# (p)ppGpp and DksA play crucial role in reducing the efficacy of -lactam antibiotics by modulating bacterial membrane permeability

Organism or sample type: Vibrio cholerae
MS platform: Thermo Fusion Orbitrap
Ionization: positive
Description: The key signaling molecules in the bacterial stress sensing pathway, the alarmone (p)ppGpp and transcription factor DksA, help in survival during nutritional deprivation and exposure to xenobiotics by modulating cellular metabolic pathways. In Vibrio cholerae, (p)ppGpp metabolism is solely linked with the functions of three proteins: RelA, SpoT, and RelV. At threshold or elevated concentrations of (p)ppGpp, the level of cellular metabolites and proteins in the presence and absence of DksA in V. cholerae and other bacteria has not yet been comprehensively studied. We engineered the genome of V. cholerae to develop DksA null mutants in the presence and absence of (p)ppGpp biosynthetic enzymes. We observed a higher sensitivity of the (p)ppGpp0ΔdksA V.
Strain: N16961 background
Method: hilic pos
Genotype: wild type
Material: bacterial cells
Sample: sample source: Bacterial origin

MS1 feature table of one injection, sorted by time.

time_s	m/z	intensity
788	424.697	9.8e3
788	394.347	6.1e3
790	508.679	6.1e3
791	127.087	8.7e3
791	421.322	7.5e3
791	290.277	7.2e3
791	388.342	6.9e3
791	116.107	6.0e3
795	180.978	8.3e3
797	203.081	3.8e4
800	334.303	7.0e3
800	414.618	6.9e3
800	190.107	6.2e3
802	175.133	1.5e4
804	269.248	7.8e3
804	326.851	7.0e3
804	180.872	6.2e3
806	322.761	6.9e3
806	170.129	6.8e3
808	137.046	6.2e3
809	122.089	7.9e3
811	234.917	6.0e3
816	195.123	1.3e4
818	306.740	7.4e3
818	544.656	6.7e3
818	588.651	6.1e3
823	195.123	1.4e4
827	179.064	6.2e3
827	166.052	6.1e3
829	286.238	9.0e3
831	570.679	6.5e3
832	113.060	7.0e3
832	289.777	6.9e3
832	110.071	6.7e3
834	287.780	6.3e3
838	199.206	1.1e4
838	421.322	6.6e3
841	86.097	7.5e3
843	297.240	7.4e3
843	378.675	6.5e3
845	175.133	1.5e4
847	195.123	1.8e4
847	124.087	6.1e3
848	236.113	6.4e3
850	111.067	6.8e3
850	75.100	6.2e3
852	264.253	1.8e4
854	306.264	6.3e3
855	118.065	6.5e3
857	297.058	6.5e3
861	145.134	6.9e3
861	114.055	6.3e3
866	294.929	2.5e4
866	212.842	7.7e3
866	200.184	6.5e3
870	450.721	6.4e3
871	380.707	8.7e3
871	537.166	7.6e3
871	133.079	6.0e3
873	219.174	6.6e3
873	450.616	6.4e3
873	334.303	6.0e3
877	484.076	6.2e3
878	195.123	1.7e4
878	284.805	8.2e3
878	179.064	6.2e3
878	122.089	6.2e3
882	398.644	6.2e3
884	101.107	7.4e3
884	472.577	6.6e3
886	142.086	8.3e3
887	337.314	8.8e3
887	252.919	7.0e3
889	202.056	6.0e3
896	368.862	6.6e3
898	129.066	6.7e3
898	570.680	6.2e3
902	326.851	7.0e3
902	306.243	6.2e3
903	141.005	7.8e3
905	269.211	1.1e4
907	546.653	7.5e3
907	179.128	6.4e3
909	196.952	1.7e4
910	262.978	6.4e3
910	562.627	6.2e3
912	278.952	1.8e4
912	123.117	7.0e3
914	183.061	1.5e4
914	276.253	8.4e3
916	195.123	1.5e4
918	75.092	6.0e3
919	280.950	7.4e3
921	174.160	4.5e4
923	195.123	1.5e4
923	287.780	7.4e3
923	122.089	6.6e3
923	132.150	6.4e3
925	170.129	6.2e3
926	176.093	6.3e3
928	284.295	8.3e3
928	115.050	7.1e3
930	212.842	6.4e3
930	434.747	6.0e3
932	96.045	9.6e3
933	199.039	1.6e4
941	263.249	1.1e4
941	121.101	6.4e3
944	452.322	6.9e3
944	324.712	6.3e3
946	181.122	7.7e3
946	137.046	6.3e3
946	421.322	6.3e3
951	85.101	2.4e4
951	126.091	6.0e3
953	195.123	1.2e4
953	176.093	8.7e3
953	286.777	6.6e3
953	195.138	6.2e3
955	75.092	6.8e3
955	345.087	6.8e3
955	97.065	6.2e3
957	344.743	6.4e3
958	162.076	8.2e3
960	99.117	8.7e3
964	171.102	8.0e3
965	195.123	1.3e4
967	175.133	1.6e4
967	177.055	6.0e3
969	392.658	6.4e3
971	270.885	9.0e3
971	380.707	7.0e3
972	332.811	6.1e3
974	200.128	8.7e3
976	488.551	6.6e3
978	276.253	8.4e3
978	306.243	7.8e3
978	378.681	6.7e3
978	345.087	6.3e3
978	310.820	6.1e3
980	388.720	6.6e3
980	466.148	6.5e3
980	256.191	6.5e3
981	112.051	1.4e4
981	408.723	7.3e3
983	134.060	7.4e3
983	218.943	6.8e3
983	126.091	6.7e3
983	201.149	6.4e3
983	355.012	6.2e3
983	95.086	6.1e3
983	253.180	6.1e3
983	280.950	6.1e3
985	175.133	1.1e4
985	152.071	6.4e3
985	306.264	6.2e3
987	158.013	6.2e4
988	114.055	8.3e3
988	176.093	7.7e3
988	170.118	6.5e3
992	175.133	1.5e4
996	394.347	7.9e3
996	320.840	6.1e3
997	95.061	9.2e3
999	195.123	1.7e4
1001	122.060	8.7e3
1001	106.086	7.3e3
1001	324.711	7.2e3
1001	127.050	6.7e3
1003	269.248	7.3e3
1003	392.652	6.7e3
1004	86.060	1.6e4
1004	188.128	7.8e3
1006	201.026	7.2e3
1008	483.076	1.7e4
1008	378.675	6.2e3
1008	167.143	6.2e3
1010	152.128	2.0e4
1010	139.050	1.5e4
1010	289.237	9.4e3
1010	107.086	7.1e3
1010	374.686	6.9e3
1010	323.299	6.1e3
1012	290.277	6.3e3
1013	253.216	6.4e3
1015	184.045	3.1e4
1015	457.272	7.4e3
1015	176.093	6.7e3
1017	124.024	9.7e3
1017	207.159	6.6e3
1017	299.258	6.3e3
1021	328.736	6.7e3
1021	274.827	6.1e3
1021	309.227	6.0e3
1022	101.071	7.7e3
1024	109.101	1.0e4
1028	297.169	2.1e4
1029	100.076	1.9e4
1031	98.975	1.9e4
1033	420.319	3.7e4
